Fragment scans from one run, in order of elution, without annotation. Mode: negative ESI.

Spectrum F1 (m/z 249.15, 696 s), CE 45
100.01; 618 / 118.01; 581 / 119.54; 660 / 120.46; 572 / 141.93; 642 / 169.28; 544 / 193.79; 586 / 209.21; 700 / 227.63; 580 / 233.77; 624 / 234.49; 640 / 242.60; 626 / 249.15; 1000

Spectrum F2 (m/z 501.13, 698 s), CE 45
100.94; 255 / 111.45; 279 / 161.07; 249 / 185.86; 236 / 194.92; 267 / 215.72; 250 / 223.47; 240 / 259.48; 232 / 306.50; 247 / 353.37; 243 / 401.34; 279 / 402.95; 248 / 488.59; 272 / 501.13; 1000

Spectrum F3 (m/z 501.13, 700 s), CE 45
100.38; 275 / 125.98; 216 / 143.51; 215 / 175.34; 208 / 186.25; 238 / 211.12; 216 / 215.33; 232 / 222.89; 222 / 235.56; 230 / 289.22; 250 / 353.16; 220 / 353.29; 233 / 438.90; 261 / 501.13; 1000

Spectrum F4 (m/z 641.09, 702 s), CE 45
107.75; 910 / 110.85; 951 / 163.35; 848 / 172.08; 818 / 191.18; 833 / 197.67; 851 / 249.47; 961 / 273.39; 854 / 291.71; 872 / 329.45; 933 / 433.00; 822 / 588.04; 871 / 601.30; 998 / 613.48; 1000

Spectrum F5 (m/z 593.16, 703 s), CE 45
103.04; 384 / 105.94; 441 / 115.76; 392 / 150.40; 389 / 163.92; 399 / 167.49; 412 / 193.20; 409 / 259.37; 381 / 333.53; 418 / 345.33; 440 / 361.14; 459 / 409.64; 477 / 494.65; 416 / 593.16; 1000

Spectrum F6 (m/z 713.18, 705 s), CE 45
108.64; 242 / 136.83; 262 / 177.45; 277 / 220.83; 253 / 248.65; 307 / 287.95; 247 / 321.68; 239 / 352.82; 266 / 475.02; 291 / 479.30; 239 / 497.31; 250 / 596.34; 247 / 670.17; 301 / 713.18; 1000

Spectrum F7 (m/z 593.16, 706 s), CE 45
100.11; 338 / 102.90; 332 / 103.73; 340 / 103.90; 376 / 117.02; 371 / 128.30; 327 / 139.50; 303 / 148.63; 300 / 181.40; 317 / 236.20; 348 / 309.65; 338 / 342.05; 346 / 358.57; 318 / 593.16; 1000

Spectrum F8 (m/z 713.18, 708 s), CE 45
110.56; 455 / 123.56; 402 / 163.95; 365 / 193.86; 370 / 229.09; 378 / 256.61; 424 / 257.08; 398 / 266.09; 404 / 267.51; 399 / 395.23; 403 / 529.38; 409 / 530.24; 459 / 575.37; 385 / 713.18; 1000

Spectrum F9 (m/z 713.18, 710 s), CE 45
116.67; 337 / 123.47; 331 / 123.97; 304 / 126.53; 309 / 128.99; 317 / 155.19; 300 / 165.35; 312 / 169.03; 307 / 313.94; 299 / 318.84; 343 / 532.20; 301 / 668.41; 333 / 694.60; 336 / 713.17; 1000

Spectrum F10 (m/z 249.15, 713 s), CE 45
109.00; 560 / 114.21; 528 / 130.79; 593 / 151.38; 647 / 198.13; 664 / 210.58; 577 / 225.06; 604 / 234.59; 616 / 249.15; 1000

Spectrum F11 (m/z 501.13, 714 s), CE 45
105.45; 383 / 131.39; 352 / 151.13; 346 / 158.35; 384 / 186.70; 421 / 194.49; 341 / 237.19; 405 / 238.06; 410 / 282.80; 417 / 286.91; 365 / 296.33; 348 / 320.22; 361 / 371.39; 456 / 501.13; 1000

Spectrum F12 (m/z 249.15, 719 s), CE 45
108.87; 856 / 110.13; 987 / 121.68; 897 / 130.88; 884 / 158.02; 873 / 213.76; 1000 / 229.06; 993

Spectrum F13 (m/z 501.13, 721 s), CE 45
123.71; 219 / 124.05; 202 / 129.23; 248 / 137.65; 211 / 168.60; 242 / 173.03; 312 / 210.52; 234 / 248.28; 262 / 249.34; 213 / 415.31; 245 / 457.96; 219 / 501.13; 1000

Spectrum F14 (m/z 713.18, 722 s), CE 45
124.19; 285 / 134.51; 272 / 167.74; 311 / 179.88; 269 / 204.16; 277 / 204.55; 321 / 209.19; 287 / 213.96; 298 / 325.03; 303 / 337.45; 280 / 669.20; 480 / 713.18; 1000

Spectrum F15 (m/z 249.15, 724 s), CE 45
106.23; 705 / 106.35; 723 / 106.70; 933 / 116.45; 978 / 161.81; 930 / 165.44; 843 / 180.92; 929 / 214.64; 1000 / 222.03; 893 / 237.52; 747 / 238.05; 941 / 239.91; 852

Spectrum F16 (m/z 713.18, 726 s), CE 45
100.42; 189 / 107.50; 188 / 136.46; 221 / 153.48; 215 / 168.48; 198 / 186.92; 216 / 195.79; 189 / 218.75; 234 / 234.00; 220 / 348.78; 217 / 427.39; 192 / 669.19; 327 / 688.57; 201 / 713.18; 1000

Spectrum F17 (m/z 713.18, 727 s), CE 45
138.38; 251 / 153.10; 239 / 160.57; 262 / 168.80; 267 / 212.15; 255 / 213.03; 247 / 216.03; 258 / 317.32; 311 / 510.27; 275 / 713.18; 1000

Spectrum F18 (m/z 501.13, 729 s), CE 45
121.32; 272 / 123.03; 292 / 138.26; 329 / 164.32; 297 / 164.65; 304 / 166.89; 308 / 314.65; 312 / 456.47; 327 / 501.14; 1000

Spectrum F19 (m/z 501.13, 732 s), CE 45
119.52; 374 / 133.01; 376 / 150.56; 389 / 197.73; 358 / 218.08; 344 / 297.91; 411 / 375.49; 343 / 398.82; 396 / 450.44; 458 / 496.60; 397 / 501.14; 1000

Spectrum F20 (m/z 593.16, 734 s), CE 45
109.25; 490 / 116.97; 455 / 131.19; 466 / 144.84; 553 / 166.49; 551 / 179.91; 492 / 227.18; 430 / 228.38; 456 / 228.99; 484 / 229.90; 451 / 261.74; 521 / 293.74; 437 / 564.79; 467 / 593.17; 1000

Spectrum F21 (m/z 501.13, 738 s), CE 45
102.10; 207 / 106.69; 249 / 112.89; 236 / 136.72; 260 / 146.30; 269 / 235.64; 251 / 252.57; 256 / 261.23; 260 / 261.80; 253 / 315.88; 282 / 469.52; 242 / 481.40; 285 / 501.13; 1000

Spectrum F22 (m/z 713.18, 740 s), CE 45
102.89; 205 / 106.51; 249 / 177.48; 218 / 180.92; 202 / 200.53; 202 / 307.92; 205 / 322.60; 211 / 337.80; 214 / 488.34; 231 / 489.16; 231 / 669.19; 334 / 670.20; 256 / 695.56; 213 / 713.18; 1000

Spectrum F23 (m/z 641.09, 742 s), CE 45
101.75; 810 / 123.07; 819 / 146.37; 694 / 154.15; 1000 / 158.52; 729 / 165.29; 725 / 199.86; 863 / 200.21; 854 / 244.47; 870 / 284.64; 704 / 350.35; 736 / 576.44; 711

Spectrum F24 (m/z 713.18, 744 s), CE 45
111.86; 171 / 116.73; 174 / 118.13; 164 / 124.45; 208 / 164.55; 198 / 167.38; 167 / 183.12; 180 / 243.43; 188 / 294.19; 179 / 567.28; 207 / 669.18; 229 / 713.17; 1000

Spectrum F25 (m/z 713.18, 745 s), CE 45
105.12; 294 / 115.91; 295 / 120.27; 277 / 148.92; 300 / 150.43; 319 / 258.74; 295 / 310.07; 302 / 342.21; 333 / 358.22; 290 / 374.15; 279 / 431.90; 283 / 632.92; 292 / 669.20; 337 / 713.17; 1000

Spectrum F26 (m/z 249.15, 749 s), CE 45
100.43; 821 / 102.47; 917 / 109.50; 758 / 111.36; 901 / 125.96; 729 / 128.25; 791 / 179.34; 818 / 198.12; 906 / 205.38; 832 / 211.59; 803 / 212.27; 1000 / 240.06; 917 / 248.92; 989

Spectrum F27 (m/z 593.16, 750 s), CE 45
106.93; 524 / 114.19; 532 / 124.25; 506 / 134.44; 555 / 135.74; 463 / 153.23; 507 / 198.23; 474 / 219.87; 486 / 271.17; 715 / 285.38; 535 / 456.03; 663 / 491.89; 517 / 545.13; 524 / 593.16; 1000

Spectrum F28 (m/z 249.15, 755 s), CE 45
105.91; 953 / 119.51; 936 / 120.31; 973 / 124.28; 869 / 131.56; 960 / 139.02; 931 / 153.18; 874 / 166.58; 1000 / 176.16; 990 / 178.20; 964 / 182.61; 875 / 191.50; 893 / 196.25; 941 / 243.05; 967

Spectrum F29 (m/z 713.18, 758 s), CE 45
102.92; 173 / 110.07; 169 / 185.48; 181 / 196.66; 169 / 230.84; 196 / 246.61; 169 / 299.07; 162 / 325.64; 168 / 339.19; 207 / 415.66; 176 / 421.94; 173 / 517.59; 184 / 669.18; 444 / 713.18; 1000

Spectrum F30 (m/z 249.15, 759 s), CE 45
116.07; 779 / 130.86; 998 / 140.01; 763 / 169.31; 900 / 177.40; 837 / 186.06; 792 / 237.56; 1000 / 241.96; 831

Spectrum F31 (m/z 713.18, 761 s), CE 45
104.36; 273 / 106.43; 232 / 107.68; 222 / 132.81; 209 / 144.10; 219 / 181.85; 213 / 225.21; 208 / 227.30; 208 / 283.51; 246 / 312.34; 230 / 366.94; 230 / 608.14; 235 / 669.20; 379 / 713.18; 1000

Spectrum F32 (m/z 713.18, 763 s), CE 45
104.03; 174 / 110.11; 175 / 112.28; 238 / 127.58; 195 / 218.88; 196 / 233.53; 249 / 234.79; 206 / 278.47; 183 / 543.17; 224 / 639.97; 174 / 653.67; 180 / 669.18; 187 / 692.27; 195 / 713.18; 1000

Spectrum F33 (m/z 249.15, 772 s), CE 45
100.14; 827 / 104.79; 863 / 105.66; 913 / 122.17; 804 / 122.35; 1000 / 135.06; 835 / 151.84; 908 / 162.31; 825 / 164.43; 967 / 168.63; 833 / 176.27; 899 / 186.30; 926 / 215.55; 846 / 241.95; 887

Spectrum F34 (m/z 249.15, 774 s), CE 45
101.30; 461 / 109.96; 486 / 117.34; 468 / 118.26; 499 / 123.33; 503 / 160.79; 515 / 164.49; 436 / 169.71; 436 / 206.42; 520 / 223.70; 463 / 249.15; 1000

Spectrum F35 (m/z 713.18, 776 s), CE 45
108.34; 215 / 113.95; 238 / 116.12; 229 / 118.90; 218 / 173.06; 230 / 208.10; 255 / 235.01; 244 / 274.39; 258 / 303.86; 244 / 306.31; 260 / 379.01; 236 / 595.25; 246 / 669.20; 421 / 713.18; 1000

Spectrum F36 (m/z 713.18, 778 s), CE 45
110.02; 251 / 114.98; 245 / 117.73; 268 / 199.25; 264 / 207.93; 256 / 213.22; 274 / 224.99; 273 / 263.15; 252 / 291.49; 285 / 400.68; 280 / 410.17; 284 / 466.11; 244 / 669.19; 403 / 713.18; 1000

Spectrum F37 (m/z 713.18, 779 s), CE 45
133.42; 332 / 136.26; 293 / 146.71; 316 / 172.98; 289 / 177.39; 297 / 223.97; 280 / 268.99; 271 / 280.39; 262 / 359.39; 268 / 409.22; 290 / 648.63; 273 / 669.19; 508 / 693.78; 286 / 713.18; 1000

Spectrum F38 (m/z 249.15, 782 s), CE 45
100.79; 677 / 112.32; 812 / 125.60; 695 / 144.45; 749 / 189.13; 968 / 228.17; 1000 / 233.40; 833 / 234.81; 935

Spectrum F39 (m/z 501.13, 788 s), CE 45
127.05; 303 / 173.25; 348 / 193.77; 322 / 251.56; 299 / 313.89; 262 / 320.24; 280 / 332.39; 313 / 355.04; 349 / 392.50; 291 / 488.52; 349 / 501.13; 1000

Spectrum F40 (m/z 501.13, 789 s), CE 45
102.91; 294 / 114.56; 290 / 137.80; 330 / 143.88; 280 / 145.32; 346 / 196.28; 313 / 197.27; 334 / 200.52; 313 / 204.62; 344 / 263.27; 284 / 312.53; 316 / 419.33; 301 / 501.13; 1000

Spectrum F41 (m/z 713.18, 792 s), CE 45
106.75; 140 / 120.91; 145 / 124.22; 163 / 195.20; 151 / 214.95; 162 / 231.26; 140 / 306.18; 146 / 313.01; 178 / 368.10; 145 / 412.92; 142 / 438.62; 143 / 453.67; 149 / 669.19; 299 / 713.18; 1000

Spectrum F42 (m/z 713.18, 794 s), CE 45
106.30; 205 / 115.86; 202 / 117.78; 199 / 136.17; 178 / 193.73; 199 / 201.97; 210 / 278.60; 179 / 379.26; 199 / 401.32; 240 / 504.51; 196 / 594.73; 195 / 625.46; 198 / 669.19; 581 / 713.18; 1000

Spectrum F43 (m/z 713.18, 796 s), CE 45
138.95; 206 / 148.71; 196 / 164.66; 233 / 184.92; 187 / 188.14; 182 / 242.30; 178 / 260.90; 188 / 336.89; 177 / 369.48; 247 / 408.60; 208 / 647.98; 180 / 669.19; 466 / 670.20; 250 / 713.18; 1000

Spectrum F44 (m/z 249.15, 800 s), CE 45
123.65; 986 / 126.47; 747 / 141.44; 1000 / 148.73; 810 / 154.30; 837 / 167.58; 872 / 176.69; 849 / 190.66; 836 / 231.25; 905 / 237.77; 807

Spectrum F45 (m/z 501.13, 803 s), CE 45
121.64; 396 / 124.01; 332 / 133.56; 409 / 134.96; 350 / 135.70; 354 / 139.36; 329 / 141.98; 333 / 158.09; 425 / 164.96; 365 / 173.39; 350 / 309.36; 342 / 378.89; 415 / 438.83; 365 / 501.13; 1000

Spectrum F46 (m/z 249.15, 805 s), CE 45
106.25; 718 / 108.64; 761 / 124.96; 716 / 141.12; 625 / 149.74; 876 / 160.40; 745 / 170.36; 735 / 177.22; 727 / 177.52; 697 / 231.28; 821 / 249.15; 1000

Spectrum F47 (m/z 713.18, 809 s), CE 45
120.18; 169 / 148.98; 168 / 167.62; 165 / 183.68; 180 / 230.36; 196 / 271.06; 178 / 328.08; 163 / 347.98; 164 / 526.84; 194 / 594.91; 178 / 640.42; 178 / 669.18; 256 / 671.32; 171 / 713.18; 1000

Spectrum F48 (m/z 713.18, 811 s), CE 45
103.09; 186 / 111.84; 213 / 132.95; 210 / 147.10; 227 / 242.78; 189 / 266.90; 181 / 306.82; 193 / 314.80; 194 / 374.69; 182 / 535.63; 187 / 669.18; 498 / 670.20; 222 / 699.78; 198 / 713.18; 1000

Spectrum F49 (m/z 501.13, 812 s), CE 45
103.13; 244 / 105.15; 250 / 121.30; 286 / 130.75; 244 / 133.09; 237 / 148.23; 210 / 172.62; 291 / 190.88; 213 / 196.06; 220 / 224.53; 220 / 228.33; 233 / 251.52; 282 / 490.88; 253 / 501.13; 1000

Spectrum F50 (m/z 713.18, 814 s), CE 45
108.08; 184 / 109.92; 165 / 110.01; 188 / 111.52; 167 / 114.16; 169 / 114.34; 183 / 129.80; 170 / 135.14; 171 / 138.57; 199 / 146.87; 184 / 273.35; 199 / 290.90; 170 / 669.19; 307 / 713.18; 1000

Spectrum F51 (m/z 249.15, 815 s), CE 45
167.06; 496 / 249.15; 1000

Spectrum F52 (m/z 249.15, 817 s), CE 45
105.94; 698 / 106.11; 761 / 109.44; 786 / 112.10; 736 / 120.73; 726 / 122.94; 733 / 148.83; 730 / 152.08; 669 / 164.21; 1000 / 173.18; 806 / 212.00; 833 / 224.66; 884 / 240.53; 774 / 246.54; 876

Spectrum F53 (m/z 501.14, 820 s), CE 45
100.64; 238 / 128.28; 178 / 128.28; 199 / 139.84; 233 / 149.37; 242 / 155.10; 188 / 270.51; 198 / 345.40; 218 / 421.06; 204 / 441.02; 226 / 501.13; 1000

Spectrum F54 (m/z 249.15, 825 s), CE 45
116.44; 496 / 119.94; 552 / 122.05; 506 / 132.81; 498 / 149.52; 470 / 157.67; 514 / 214.15; 525 / 229.88; 517 / 231.24; 508 / 249.15; 1000

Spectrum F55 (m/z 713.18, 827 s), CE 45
106.99; 170 / 108.05; 155 / 114.04; 146 / 115.64; 144 / 137.56; 167 / 151.31; 169 / 250.66; 161 / 251.77; 180 / 311.46; 167 / 319.29; 141 / 363.93; 157 / 367.85; 176 / 669.19; 399 / 713.18; 1000

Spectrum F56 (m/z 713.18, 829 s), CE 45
130.04; 187 / 197.55; 190 / 198.79; 206 / 199.53; 180 / 254.80; 179 / 280.79; 195 / 336.07; 176 / 548.25; 220 / 669.20; 460 / 682.30; 214 / 713.18; 1000

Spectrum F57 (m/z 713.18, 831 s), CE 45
106.53; 164 / 142.42; 165 / 143.19; 171 / 145.85; 158 / 152.39; 184 / 157.56; 166 / 162.59; 200 / 186.17; 192 / 285.06; 210 / 310.18; 159 / 326.69; 191 / 372.56; 180 / 669.19; 320 / 713.18; 1000

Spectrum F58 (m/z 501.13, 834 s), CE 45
116.83; 319 / 140.30; 365 / 141.26; 342 / 148.18; 359 / 156.10; 400 / 158.87; 357 / 200.71; 337 / 229.49; 325 / 256.67; 364 / 269.35; 408 / 290.24; 359 / 362.60; 378 / 409.12; 396 / 501.13; 1000

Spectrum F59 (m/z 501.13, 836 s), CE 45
100.51; 292 / 107.08; 271 / 108.07; 359 / 113.43; 278 / 117.27; 260 / 135.93; 330 / 175.90; 308 / 186.53; 260 / 192.57; 268 / 246.02; 334 / 249.12; 308 / 299.69; 274 / 395.69; 317 / 501.13; 1000

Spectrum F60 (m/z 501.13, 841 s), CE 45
113.73; 230 / 117.32; 226 / 148.90; 203 / 157.80; 191 / 159.90; 206 / 167.48; 221 / 236.15; 204 / 254.01; 222 / 273.73; 207 / 332.99; 205 / 363.48; 192 / 370.30; 248 / 439.44; 207 / 501.13; 1000

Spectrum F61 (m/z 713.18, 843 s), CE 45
101.76; 253 / 115.28; 192 / 125.94; 199 / 128.76; 190 / 131.25; 203 / 192.66; 205 / 319.25; 211 / 368.99; 200 / 481.72; 248 / 662.49; 215 / 669.19; 333 / 677.25; 192 / 693.12; 193 / 713.18; 1000

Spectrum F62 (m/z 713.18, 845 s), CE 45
103.03; 149 / 114.06; 136 / 121.89; 140 / 204.70; 132 / 248.96; 168 / 279.64; 161 / 372.48; 131 / 403.47; 135 / 559.02; 173 / 646.76; 150 / 669.19; 520 / 670.19; 199 / 671.73; 135 / 713.18; 1000

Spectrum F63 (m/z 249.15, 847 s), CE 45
102.95; 1000 / 122.68; 941 / 123.96; 756 / 125.74; 735 / 129.57; 820 / 131.55; 860 / 133.54; 812 / 138.19; 881 / 157.13; 865 / 182.81; 850 / 190.56; 861

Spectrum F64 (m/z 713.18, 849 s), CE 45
136.92; 189 / 148.30; 196 / 154.28; 207 / 157.23; 219 / 175.03; 190 / 181.36; 201 / 239.47; 208 / 363.49; 198 / 380.85; 208 / 425.79; 234 / 476.55; 187 / 595.17; 231 / 669.18; 392 / 713.18; 1000

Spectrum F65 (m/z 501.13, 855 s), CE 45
100.63; 370 / 123.54; 323 / 132.09; 291 / 157.55; 336 / 216.28; 311 / 231.44; 342 / 233.72; 305 / 335.06; 314 / 385.94; 363 / 473.42; 335 / 479.69; 343 / 501.14; 1000

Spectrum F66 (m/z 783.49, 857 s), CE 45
118.43; 777 / 120.42; 992 / 195.16; 771 / 210.45; 720 / 215.67; 665 / 226.87; 690 / 266.36; 718 / 285.05; 691 / 289.17; 666 / 292.17; 768 / 390.19; 709 / 569.67; 708 / 634.78; 724 / 737.48; 1000

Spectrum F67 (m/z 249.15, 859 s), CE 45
106.57; 767 / 111.52; 858 / 136.13; 781 / 136.13; 807 / 166.02; 833 / 191.90; 886 / 192.15; 856 / 198.26; 910 / 249.15; 1000

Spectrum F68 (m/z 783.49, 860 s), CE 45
114.66; 890 / 173.35; 776 / 174.59; 838 / 180.52; 941 / 227.22; 808 / 235.05; 877 / 311.24; 790 / 350.95; 922 / 427.99; 753 / 447.59; 794 / 452.73; 786 / 564.38; 889 / 672.43; 789 / 780.23; 1000

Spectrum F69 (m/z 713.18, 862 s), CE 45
101.91; 261 / 106.55; 255 / 128.15; 235 / 161.50; 265 / 189.02; 243 / 227.22; 252 / 264.89; 215 / 284.57; 232 / 434.12; 301 / 487.66; 263 / 675.16; 278 / 684.20; 250 / 686.77; 278 / 713.18; 1000

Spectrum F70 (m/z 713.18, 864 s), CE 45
102.16; 225 / 108.29; 255 / 113.60; 241 / 118.42; 251 / 125.58; 243 / 127.21; 249 / 129.68; 219 / 131.36; 239 / 156.90; 242 / 178.45; 220 / 420.06; 239 / 446.59; 333 / 534.15; 246 / 713.18; 1000

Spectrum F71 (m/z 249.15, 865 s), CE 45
106.66; 839 / 132.12; 757 / 149.52; 854 / 161.17; 653 / 169.78; 787 / 173.45; 992 / 178.80; 1000 / 206.22; 886 / 230.41; 777 / 244.75; 824

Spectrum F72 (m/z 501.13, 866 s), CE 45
107.59; 439 / 111.21; 448 / 122.02; 513 / 141.00; 565 / 151.82; 495 / 153.35; 482 / 156.34; 432 / 183.30; 523 / 219.81; 478 / 399.68; 512 / 414.66; 479 / 501.13; 1000

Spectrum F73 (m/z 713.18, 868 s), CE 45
101.45; 273 / 103.97; 318 / 121.49; 304 / 145.21; 251 / 172.86; 285 / 216.87; 243 / 279.49; 294 / 502.53; 321 / 503.98; 297 / 713.18; 1000

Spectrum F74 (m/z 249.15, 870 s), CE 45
108.42; 714 / 108.46; 755 / 113.07; 1000 / 120.58; 857 / 120.93; 767 / 157.46; 770 / 178.72; 842 / 186.38; 856 / 190.98; 781 / 191.06; 786 / 201.67; 778 / 221.51; 896 / 241.72; 749

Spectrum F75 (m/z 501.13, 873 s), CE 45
104.04; 496 / 105.38; 560 / 106.86; 500 / 113.21; 533 / 120.47; 479 / 122.36; 615 / 137.91; 569 / 167.87; 552 / 181.38; 502 / 248.78; 489 / 252.13; 546 / 259.27; 539 / 363.62; 482 / 501.13; 1000

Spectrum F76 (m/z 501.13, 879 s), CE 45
102.65; 298 / 108.99; 311 / 124.30; 267 / 125.13; 308 / 149.21; 289 / 219.30; 263 / 238.12; 261 / 262.95; 270 / 280.34; 270 / 501.13; 1000

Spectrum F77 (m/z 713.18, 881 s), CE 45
109.84; 200 / 118.11; 199 / 140.39; 207 / 170.92; 210 / 178.10; 211 / 206.41; 210 / 324.75; 267 / 414.80; 245 / 453.71; 220 / 457.38; 198 / 575.11; 262 / 624.03; 227 / 669.18; 322 / 713.18; 1000

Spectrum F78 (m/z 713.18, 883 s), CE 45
102.58; 287 / 111.32; 276 / 144.57; 271 / 194.18; 276 / 292.33; 266 / 309.64; 273 / 327.30; 286 / 339.17; 292 / 414.99; 266 / 622.90; 278 / 628.82; 301 / 660.39; 284 / 669.20; 506 / 713.18; 1000

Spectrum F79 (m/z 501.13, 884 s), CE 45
140.43; 220 / 202.42; 270 / 226.22; 221 / 292.34; 230 / 501.13; 1000

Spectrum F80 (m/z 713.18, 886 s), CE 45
101.89; 253 / 113.52; 251 / 137.82; 257 / 145.21; 258 / 187.36; 274 / 192.15; 251 / 332.55; 260 / 392.41; 262 / 415.09; 263 / 511.69; 330 / 613.05; 249 / 669.19; 479 / 686.73; 285 / 713.18; 1000

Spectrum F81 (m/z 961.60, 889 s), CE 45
107.39; 779 / 119.00; 904 / 129.92; 951 / 155.44; 895 / 166.07; 759 / 175.79; 802 / 203.81; 799 / 259.03; 874 / 275.92; 828 / 297.90; 956 / 318.06; 838 / 357.79; 833 / 527.33; 1000 / 645.75; 762

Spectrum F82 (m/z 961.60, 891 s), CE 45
120.74; 901 / 128.93; 771 / 152.65; 745 / 171.19; 1000 / 177.07; 812 / 191.86; 758 / 222.38; 806 / 233.59; 785 / 282.59; 977 / 306.37; 757 / 343.21; 759 / 394.70; 756 / 540.09; 755 / 933.58; 877

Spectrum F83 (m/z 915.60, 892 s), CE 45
114.35; 128 / 134.24; 141 / 177.05; 136 / 184.74; 165 / 213.44; 155 / 240.96; 143 / 298.36; 181 / 355.58; 168 / 392.43; 153 / 412.51; 171 / 915.60; 1000

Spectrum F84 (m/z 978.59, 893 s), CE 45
112.52; 840 / 139.76; 890 / 195.53; 854 / 195.87; 851 / 199.55; 860 / 205.00; 858 / 223.32; 813 / 257.71; 822 / 260.38; 829 / 294.20; 848 / 410.75; 821 / 626.70; 993 / 709.37; 1000 / 765.54; 861

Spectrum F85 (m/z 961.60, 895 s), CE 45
104.20; 822 / 110.99; 763 / 113.72; 844 / 114.19; 800 / 116.91; 996 / 131.07; 794 / 147.41; 921 / 238.50; 900 / 273.58; 992 / 385.88; 778 / 430.69; 1000 / 465.27; 900 / 862.04; 823 / 864.72; 853

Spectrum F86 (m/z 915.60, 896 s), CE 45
102.11; 314 / 107.84; 308 / 114.35; 273 / 124.67; 263 / 144.37; 277 / 175.16; 276 / 196.87; 304 / 250.32; 278 / 310.24; 265 / 335.11; 277 / 359.54; 280 / 458.73; 267 / 792.75; 280 / 915.60; 1000

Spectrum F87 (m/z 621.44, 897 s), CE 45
143.45; 946 / 192.88; 844 / 198.36; 829 / 204.23; 807 / 209.81; 812 / 219.95; 887 / 308.28; 826 / 326.00; 867 / 497.68; 1000 / 601.40; 815 / 612.01; 763

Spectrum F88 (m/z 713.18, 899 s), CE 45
129.72; 323 / 146.28; 292 / 285.96; 372 / 289.82; 315 / 358.51; 280 / 400.19; 293 / 406.24; 362 / 417.48; 301 / 433.21; 347 / 436.46; 301 / 441.22; 286 / 669.19; 554 / 670.20; 358 / 713.18; 1000

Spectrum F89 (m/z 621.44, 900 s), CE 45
105.72; 829 / 105.75; 946 / 112.97; 1000 / 143.53; 975 / 143.87; 940 / 193.04; 847 / 193.58; 926 / 269.65; 971 / 306.76; 967 / 317.69; 832 / 324.41; 854 / 331.80; 859 / 459.06; 897 / 606.93; 953

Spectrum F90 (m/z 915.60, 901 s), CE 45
100.60; 675 / 109.90; 660 / 113.09; 708 / 135.84; 677 / 215.18; 719 / 232.57; 726 / 237.87; 712 / 268.53; 888 / 356.96; 676 / 397.36; 818 / 553.05; 805 / 747.91; 758 / 901.33; 726 / 915.61; 1000

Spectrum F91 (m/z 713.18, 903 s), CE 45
135.40; 167 / 141.56; 166 / 153.68; 157 / 178.63; 153 / 181.91; 150 / 201.27; 127 / 248.56; 149 / 448.18; 141 / 520.47; 146 / 635.36; 156 / 637.68; 155 / 670.19; 224 / 713.18; 1000

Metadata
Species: Hevea pauciflora
Instrument: Thermo LTQ XL
Sample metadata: material: latex; method: negative mode, reversed phase C18; species: H. pauciflora; chromatography: Reversed phase; CERI L-column3 C18 Metal-Free column (100 x 2mm, 2µm); sample source: Latex
Dataset: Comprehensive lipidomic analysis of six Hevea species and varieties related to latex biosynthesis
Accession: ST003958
